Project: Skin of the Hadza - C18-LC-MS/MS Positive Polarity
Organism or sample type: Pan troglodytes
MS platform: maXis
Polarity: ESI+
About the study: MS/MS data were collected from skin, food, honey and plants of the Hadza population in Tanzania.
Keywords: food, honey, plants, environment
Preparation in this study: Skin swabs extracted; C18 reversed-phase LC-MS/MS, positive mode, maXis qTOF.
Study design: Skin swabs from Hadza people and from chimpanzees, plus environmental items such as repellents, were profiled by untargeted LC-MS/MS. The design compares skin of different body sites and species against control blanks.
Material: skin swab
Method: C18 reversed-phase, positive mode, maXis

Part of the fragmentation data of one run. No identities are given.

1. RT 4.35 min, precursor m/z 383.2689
mz,intensity
91.052,10
119.048,20
127.115,5
163.934,7
191.034,6
191.100,6
192.139,100
193.141,8
214.130,7
222.909,5
229.041,5
254.100,5
266.055,5
266.909,7
275.203,5
300.148,6
307.958,6
308.115,5
325.091,7
344.050,6
351.924,6
353.085,6

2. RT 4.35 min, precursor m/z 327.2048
mz,intensity
111.117,12
130.092,13
136.073,12
154.085,11
214.120,100
214.919,8
215.122,20
216.136,10
224.887,9
228.127,14
232.130,10
241.022,10
241.943,13
246.985,9
250.940,10
257.758,9
257.888,13
267.270,14
285.284,20
287.151,12
303.190,17
318.880,9

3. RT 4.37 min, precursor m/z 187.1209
mz,intensity
79.019,11
111.946,12
119.950,1
119.972,13
126.091,6
127.094,10
128.090,12
129.965,14
141.072,9
144.993,14
145.962,19
146.099,12
163.080,14
163.105,9
165.074,15
165.977,11
169.083,13
175.063,8
181.125,12
181.953,11
187.118,100

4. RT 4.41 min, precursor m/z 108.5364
mz,intensity
87.000,59
90.902,26
97.027,100
97.986,25
106.033,32

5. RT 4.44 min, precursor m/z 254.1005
mz,intensity
130.998,30
159.022,25
162.958,19
163.151,24
172.099,100
188.059,28
194.077,25
197.066,35
213.008,25
213.162,30
214.124,34
215.129,35
230.898,18
231.989,30
236.931,25
237.145,25
238.117,30
239.149,23
239.964,27
242.051,32
249.104,19
254.097,53

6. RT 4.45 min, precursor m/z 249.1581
mz,intensity
114.087,10
124.888,24
136.071,100
137.998,35
154.085,25
162.063,37
167.857,3
177.020,27
205.135,28
208.107,35
210.950,25
225.985,30
230.065,17
233.114,19
239.103,27

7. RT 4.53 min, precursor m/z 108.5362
mz,intensity
86.025,100
95.124,77
96.960,92
97.026,97
98.014,63
106.035,95

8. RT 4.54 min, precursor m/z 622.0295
mz,intensity
137.072,44
168.001,45
216.057,70
247.838,58
247.926,58
274.934,44
301.986,41
311.952,58
313.214,43
318.010,46
319.089,45
344.703,47
393.984,45
414.987,62
462.075,70
463.889,55
468.929,40
475.978,52
520.201,47
540.004,66
558.006,50
622.030,100

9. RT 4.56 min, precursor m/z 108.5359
mz,intensity
97.030,53
97.988,90
98.902,17
100.080,71
103.110,59
106.031,100

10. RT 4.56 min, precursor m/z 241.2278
mz,intensity
127.055,47
133.931,4
134.086,43
153.124,39
160.987,30
172.097,44
177.960,39
178.995,36
180.011,28
181.192,41
196.163,11
203.249,4
212.119,56
217.055,45
217.952,30
241.230,100

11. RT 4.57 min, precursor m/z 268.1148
mz,intensity
95.101,11
97.992,34
101.055,32
133.966,37
134.927,4
135.839,4
138.962,9
149.130,46
154.964,44
158.149,49
172.094,61
181.031,21
183.043,34
185.987,11
186.111,38
203.226,4
209.092,37
210.979,39
216.926,38
229.210,54
247.091,30
268.118,100

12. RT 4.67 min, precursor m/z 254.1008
mz,intensity
86.057,26
97.992,19
134.967,29
171.884,28
172.096,100
176.119,28
177.060,22
179.063,34
184.053,29
195.140,21
196.007,24
196.991,22
205.030,22
212.012,23
213.010,27
214.122,31
230.947,23
232.130,20
232.933,20
237.136,37
239.145,40
254.102,63

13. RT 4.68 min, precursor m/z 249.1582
mz,intensity
136.073,100
138.079,13
166.043,26
167.960,24
178.093,19
180.118,28
190.054,17
203.183,48
219.959,36
231.134,28
235.065,45
241.918,20
249.158,28

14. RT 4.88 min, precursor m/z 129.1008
mz,intensity
120.159,19
129.097,100

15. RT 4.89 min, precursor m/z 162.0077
mz,intensity
84.958,45
90.025,43
114.090,61
121.975,53
135.082,42
139.116,67
139.979,100
139.984,32
143.998,63
144.986,50
145.034,44
162.008,33

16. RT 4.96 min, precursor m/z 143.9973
mz,intensity
84.960,92
99.042,45
115.957,31
120.006,10
121.964,69
122.019,100
124.054,39
125.986,42
131.962,34
143.996,41

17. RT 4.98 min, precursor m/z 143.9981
mz,intensity
83.030,56
84.958,100
101.059,47
102.968,55
104.008,39
104.022,54
121.964,30
122.030,47
125.984,35
143.995,42

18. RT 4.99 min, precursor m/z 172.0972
mz,intensity
108.078,75
109.104,59
114.092,100
122.067,69
125.979,65
128.020,82
130.008,100
130.053,100
131.926,69
132.006,97
150.010,56
167.963,7
168.985,68
172.099,76

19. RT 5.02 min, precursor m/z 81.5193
mz,intensity
79.016,100

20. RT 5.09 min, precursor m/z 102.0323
mz,intensity
75.010,15
75.053,5
79.017,35
84.959,13
87.863,6
88.021,100
88.112,5
89.024,11
91.037,3
97.027,43
99.026,14
100.026,9

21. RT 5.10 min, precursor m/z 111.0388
mz,intensity
82.020,42
87.003,100
88.021,53
97.028,93
99.013,41
100.016,81
102.028,41
109.028,35

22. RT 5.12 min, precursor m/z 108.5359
mz,intensity
86.007,72
87.005,100
87.059,21
88.025,77
92.089,19
97.990,39
98.013,71
106.029,21

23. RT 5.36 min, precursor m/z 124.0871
mz,intensity
113.041,18
124.088,100

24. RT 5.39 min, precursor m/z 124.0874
mz,intensity
106.977,10
124.087,100

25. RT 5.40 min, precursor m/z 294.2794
mz,intensity
106.079,49
130.110,39
156.180,28
168.864,31
171.153,48
182.190,44
196.242,46
206.934,34
208.940,36
231.949,73
234.904,28
235.054,62
235.136,32
236.146,46
260.928,35
265.265,44
266.118,28
270.917,43
271.932,32
273.054,61
276.244,47
294.281,100

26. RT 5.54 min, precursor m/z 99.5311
mz,intensity
79.017,50
88.003,100
88.020,38

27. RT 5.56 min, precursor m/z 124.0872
mz,intensity
84.870,11
91.028,19
115.045,21
122.021,18
122.111,16
124.089,100

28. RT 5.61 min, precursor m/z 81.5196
mz,intensity
79.016,100

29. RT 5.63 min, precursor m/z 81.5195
mz,intensity
79.017,100

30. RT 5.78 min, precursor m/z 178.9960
mz,intensity
115.111,100
122.155,100

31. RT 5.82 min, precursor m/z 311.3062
mz,intensity
82.966,2
147.050,27
164.933,19
174.942,24
203.124,32
209.115,25
218.872,22
229.123,37
232.924,22
269.093,20
275.009,2
275.246,21
287.101,2
295.226,31
295.294,22
309.667,28
311.302,100

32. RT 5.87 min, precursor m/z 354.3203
mz,intensity
91.056,65
113.079,96
135.083,70
175.147,70
183.122,99
208.165,65
225.132,84
241.186,94
257.969,84
276.099,65
305.960,75
309.202,64
313.181,100
318.111,80
323.270,70
325.328,99
326.926,58
331.303,61
331.326,83
335.159,56
341.115,91
352.149,88

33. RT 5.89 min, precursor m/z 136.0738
mz,intensity
114.968,12
116.032,13
117.957,5
124.052,9
134.035,12
136.073,100

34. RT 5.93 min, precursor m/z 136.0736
mz,intensity
117.962,24
126.042,17
136.073,100

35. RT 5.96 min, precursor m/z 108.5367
mz,intensity
87.322,8
88.022,25
88.333,9
90.233,13
98.014,35
98.513,100
98.543,14
100.164,6
100.361,12

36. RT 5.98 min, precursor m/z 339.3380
mz,intensity
170.031,26
185.126,26
192.009,11
200.856,30
220.925,32
223.102,29
225.195,30
227.213,26
277.293,20
279.133,40
292.269,37
293.017,17
295.325,19
296.344,13
315.111,52
317.189,27
320.157,26
321.132,36
323.273,34
337.103,26
337.171,28
339.339,100

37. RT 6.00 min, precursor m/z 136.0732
mz,intensity
91.067,22
95.053,10
101.882,2
124.054,25
136.073,100

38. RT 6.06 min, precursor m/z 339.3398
mz,intensity
125.034,20
147.050,18
196.170,15
198.225,22
200.031,18
206.100,20
211.220,23
239.169,24
242.845,24
251.090,18
267.245,17
267.925,20
281.107,17
281.200,17
296.338,14
303.095,23
303.296,16
316.111,31
317.183,15
319.315,19
337.091,18
339.338,100

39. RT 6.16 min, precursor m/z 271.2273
mz,intensity
101.115,100
151.148,48
163.850,9
166.103,44
183.852,9
205.093,78
212.085,65
214.119,61
217.930,9
241.069,30
241.165,52
241.807,22
253.220,76
254.126,76
255.163,93
260.177,81

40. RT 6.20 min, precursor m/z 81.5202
mz,intensity
79.019,100

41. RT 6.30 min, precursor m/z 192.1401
mz,intensity
107.959,49
119.050,80
133.038,55
139.984,55
143.978,38
147.033,30
149.974,39
150.969,52
152.044,51
158.039,45
182.101,23
188.996,38
192.137,100

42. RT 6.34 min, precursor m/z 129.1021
mz,intensity
82.015,100
98.985,71
113.068,48

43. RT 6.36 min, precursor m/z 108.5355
mz,intensity
89.003,76
89.509,87
97.513,76
108.535,100

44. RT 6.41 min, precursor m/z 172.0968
mz,intensity
81.108,5
109.959,51
114.090,100
126.984,40
134.015,81

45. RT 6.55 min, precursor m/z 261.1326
mz,intensity
88.085,51
125.032,41
143.994,35
167.953,26
167.974,10
176.033,50
184.100,37
195.961,57
203.043,58
217.021,49
221.049,47
232.931,33
244.878,29
261.134,100

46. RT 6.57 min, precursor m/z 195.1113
mz,intensity
113.941,56
136.076,100
137.077,57
154.076,31
154.093,43
154.968,54
167.072,51
171.116,52
176.007,49
178.065,57

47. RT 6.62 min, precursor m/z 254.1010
mz,intensity
87.043,63
90.954,10
90.986,30
98.985,24
109.104,29
143.106,10
172.098,100
172.118,18
172.127,26
193.008,23
194.095,20
199.172,23
210.885,34
215.011,30
217.977,35
239.155,20
239.199,4
240.024,5
254.102,35

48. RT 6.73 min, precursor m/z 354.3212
mz,intensity
77.004,54
97.113,30
99.076,31
111.117,40
149.094,31
161.136,31
167.050,30
199.177,43
213.009,37
256.888,34
274.229,40
309.297,31
310.049,51
313.287,41
320.271,31
326.775,51
331.189,36
331.304,55
332.303,65
336.281,44
347.163,30
354.322,100

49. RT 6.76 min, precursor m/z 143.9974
mz,intensity
102.969,29
103.953,36
121.965,100
125.982,28

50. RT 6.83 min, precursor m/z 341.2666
mz,intensity
83.082,21
90.065,2
137.093,6
163.070,13
171.147,2
196.863,15
199.862,15
265.168,9
280.133,15
281.223,18
282.284,25
289.180,24
292.176,2
301.145,8
301.352,7
311.089,2
315.181,22
324.289,24
325.321,12
339.344,15
341.266,100

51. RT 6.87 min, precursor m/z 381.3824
mz,intensity
83.026,55
113.128,54
125.091,54
143.120,56
172.101,58
195.051,54
215.168,44
228.955,51
234.046,43
239.024,37
267.196,100
268.119,51
283.264,37
286.852,37
313.211,45
338.346,52
339.303,44
351.339,39
364.321,55
379.175,51
379.256,45
381.380,48

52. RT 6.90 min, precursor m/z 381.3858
mz,intensity
83.082,21
111.119,26
151.077,26
158.157,18
186.110,17
195.125,26
215.174,26
251.086,19
268.980,21
277.289,15
278.207,18
282.254,16
321.239,17
321.318,22
337.222,21
338.342,16
348.298,18
351.358,20
363.309,16
364.371,24
366.293,22
381.386,100

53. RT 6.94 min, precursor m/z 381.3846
mz,intensity
85.095,34
101.075,35
114.132,31
137.133,25
174.104,33
192.141,33
195.126,33
196.991,30
239.198,25
264.278,32
264.889,26
268.112,26
295.314,28
310.966,27
321.231,29
322.269,27
322.922,34
338.339,35
352.159,31
363.350,29
379.367,30
381.388,100

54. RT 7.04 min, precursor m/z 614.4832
mz,intensity
107.965,54
132.983,78
133.084,68
135.004,92
198.042,91
221.155,62
224.083,54
280.883,100
313.145,60
319.214,58
335.920,60
353.213,68
365.955,55
385.176,68
399.224,95
426.193,62
440.179,65
443.765,55
497.693,62
557.126,55
573.248,77
598.448,83

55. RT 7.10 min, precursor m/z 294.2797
mz,intensity
138.064,50
143.049,43
175.116,30
178.083,38
181.102,34
196.175,54
205.227,5
213.085,54
214.847,5
220.175,15
235.057,62
236.253,42
243.164,59
247.242,34
250.180,17
265.246,44
275.135,30
294.280,100

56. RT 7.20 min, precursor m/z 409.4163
mz,intensity
80.945,33
82.943,27
87.045,52
98.095,29
133.075,45
155.057,28
181.166,27
199.003,30
224.071,32
283.930,30
303.174,28
323.921,26
324.171,28
346.352,33
367.356,32
368.355,37
376.332,34
377.310,27
379.303,32
390.344,29
407.184,32
409.422,100

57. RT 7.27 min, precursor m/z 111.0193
mz,intensity
88.003,80
97.026,56
99.889,24
100.010,100

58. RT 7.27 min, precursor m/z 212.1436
mz,intensity
120.082,48
125.986,38
134.155,3
145.046,26
168.074,24
169.088,18
193.104,12
193.195,32
195.115,11
195.162,27
212.147,100

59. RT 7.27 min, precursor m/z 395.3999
mz,intensity
111.117,27
119.022,39
156.148,26
164.829,40
168.105,27
193.190,27
259.241,28
266.251,30
271.994,21
296.122,22
304.188,25
317.324,44
352.891,32
353.287,24
355.334,31
356.230,30
377.322,32
385.839,33
393.212,29
393.311,22
393.386,27
395.398,100

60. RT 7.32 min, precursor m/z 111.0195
mz,intensity
88.023,18
97.011,31
97.030,70
100.014,55
106.013,75
109.023,100
